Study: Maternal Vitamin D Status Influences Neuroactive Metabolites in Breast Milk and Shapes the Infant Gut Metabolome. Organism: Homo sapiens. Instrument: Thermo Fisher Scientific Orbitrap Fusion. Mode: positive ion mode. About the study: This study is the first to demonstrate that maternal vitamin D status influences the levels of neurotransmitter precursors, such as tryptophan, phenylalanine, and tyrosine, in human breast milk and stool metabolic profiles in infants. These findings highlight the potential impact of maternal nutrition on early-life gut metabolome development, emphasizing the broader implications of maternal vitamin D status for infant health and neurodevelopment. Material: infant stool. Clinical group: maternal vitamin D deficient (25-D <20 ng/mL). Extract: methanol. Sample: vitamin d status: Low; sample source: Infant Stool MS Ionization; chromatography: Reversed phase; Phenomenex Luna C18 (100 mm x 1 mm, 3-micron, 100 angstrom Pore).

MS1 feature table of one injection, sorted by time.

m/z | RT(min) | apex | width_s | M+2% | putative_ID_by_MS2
136.022 | 32.22 | 3.8e5 | 7 | - |
124.087 | 32.22 | 2.4e5 | 4 | - |
144.982 | 32.22 | 2.2e5 | 4 | - |
111.020 | 32.22 | 2.9e5 | 3 | - |
139.988 | 32.24 | 1.8e5 | 3 | - |
139.988 | 32.29 | 1.6e5 | 3 | - |
136.022 | 32.31 | 2.7e5 | 3 | - |
136.022 | 32.38 | 3.6e5 | 6 | - |
111.020 | 32.41 | 2.5e5 | 7 | - |
601.486 | 32.47 | 8.9e5 | 6 | - |
136.022 | 32.49 | 3.1e5 | 5 | - |
139.988 | 32.49 | 2.2e5 | 12 | - |
111.020 | 32.56 | 3.3e5 | 6 | - |
111.020 | 32.64 | 2.7e5 | 4 | - |
124.087 | 32.64 | 2.3e5 | 8 | - |
136.022 | 32.66 | 3.1e5 | 8 | - |
111.020 | 32.70 | 2.3e5 | 2 | - |
144.982 | 32.72 | 1.6e5 | 3 | - |
124.087 | 32.76 | 2.0e5 | 5 | - |
111.020 | 32.76 | 2.3e5 | 2 | - |
139.988 | 32.81 | 2.3e5 | 10 | - |
111.020 | 32.84 | 2.9e5 | 4 | - |
124.087 | 32.84 | 2.4e5 | 6 | - |
602.488 | 32.86 | 4.1e5 | 10 | - |
136.022 | 32.86 | 3.4e5 | 12 | - |
394.301 | 32.86 | 1.5e5 | 18 | - |
111.020 | 32.87 | 2.0e5 | 5 | - |
124.087 | 32.91 | 1.7e5 | 3 | - |
111.020 | 32.96 | 2.4e5 | 3 | - |
124.087 | 32.96 | 2.1e5 | 5 | - |
144.982 | 32.96 | 1.9e5 | 4 | - |
124.087 | 33.03 | 2.0e5 | 14 | - |
144.982 | 33.03 | 1.8e5 | 5 | - |
111.020 | 33.07 | 2.6e5 | 8 | - |
338.342 | 33.12 | 1.1e6 | 4 | - | C22H44NO+
602.488 | 33.12 | 3.4e5 | 4 | - |
139.988 | 33.12 | 1.5e5 | 3 | - |
136.022 | 33.16 | 2.2e5 | 5 | - |
144.982 | 33.27 | 1.3e5 | 5 | - |
111.020 | 33.28 | 2.6e5 | 4 | - |
139.988 | 33.33 | 1.8e5 | 2 | - |
111.020 | 33.35 | 3.0e5 | 3 | - |
601.486 | 33.37 | 7.6e5 | 9 | - |
136.022 | 33.37 | 2.2e5 | 9 | - |
124.087 | 33.37 | 1.9e5 | 9 | - |
144.982 | 33.37 | 1.5e5 | 3 | - |
139.988 | 33.38 | 2.0e5 | 3 | - |
601.486 | 33.44 | 6.8e5 | 2 | 9 |
338.342 | 33.44 | 5.9e5 | 2 | 3 |
372.319 | 33.44 | 2.3e5 | 3 | - |
136.022 | 33.44 | 1.8e5 | 8 | - |
124.087 | 33.44 | 1.3e5 | 2 | - |
139.988 | 33.45 | 1.4e5 | 3 | - |
111.020 | 33.46 | 1.7e5 | 4 | - |
111.020 | 33.49 | 1.5e5 | 2 | - |
111.020 | 33.54 | 1.9e5 | 2 | - |
111.020 | 33.70 | 1.7e5 | 8 | - |
111.020 | 33.74 | 1.4e5 | 2 | - |
601.486 | 33.77 | 6.5e5 | 6 | - |
602.488 | 33.79 | 2.8e5 | 5 | 10 |
111.020 | 33.86 | 1.7e5 | 3 | - |
139.988 | 33.88 | 1.6e5 | 2 | - |
111.020 | 33.90 | 2.2e5 | 1 | - |
111.020 | 33.97 | 2.1e5 | 2 | - |
111.020 | 34.04 | 2.0e5 | 2 | - |
111.020 | 34.08 | 2.1e5 | 2 | - |
371.315 | 34.16 | 1.1e6 | 5 | 4 |
393.298 | 34.16 | 3.4e5 | 5 | - |
602.488 | 34.16 | 2.5e5 | 5 | - |
139.988 | 34.16 | 1.8e5 | 2 | - |
338.342 | 34.16 | 1.6e5 | 5 | - |
111.020 | 34.19 | 1.4e5 | 3 | - |
139.988 | 34.20 | 2.0e5 | 3 | - |
111.020 | 34.22 | 1.6e5 | 3 | - |
111.020 | 34.27 | 2.7e5 | 3 | - |
139.988 | 34.31 | 1.9e5 | 6 | - |
111.020 | 34.32 | 1.8e5 | 4 | - |
111.020 | 34.39 | 3.1e5 | 3 | - |
601.486 | 34.42 | 5.9e5 | 4 | 5 |
139.988 | 34.42 | 1.9e5 | 3 | - |
338.342 | 34.42 | 1.5e5 | 4 | - |
602.488 | 34.57 | 2.3e5 | 2 | - |
139.988 | 34.58 | 2.0e5 | 2 | - |
111.020 | 34.64 | 2.5e5 | 4 | - |
111.020 | 34.66 | 3.0e5 | 3 | - |
139.988 | 34.67 | 2.7e5 | 2 | - |
136.022 | 34.68 | 1.4e5 | 3 | - |
111.020 | 34.69 | 1.5e5 | 3 | - |
111.020 | 34.71 | 4.1e5 | 1 | - |
141.983 | 34.73 | 1.4e5 | 3 | - |
136.022 | 34.73 | 1.4e5 | 3 | - |
141.983 | 34.78 | 1.5e5 | 4 | - |
112.018 | 34.81 | 1.4e5 | 2 | - |
601.485 | 34.81 | 6.2e5 | 8 | 8 |
111.020 | 34.83 | 4.6e5 | 4 | - |
102.034 | 34.90 | 2.4e5 | 2 | - |
167.986 | 34.90 | 1.3e5 | 4 | - |
100.510 | 34.90 | 3.0e5 | 4 | - |
115.964 | 34.91 | 2.6e5 | 3 | - |
139.018 | 34.91 | 1.8e5 | 2 | - |
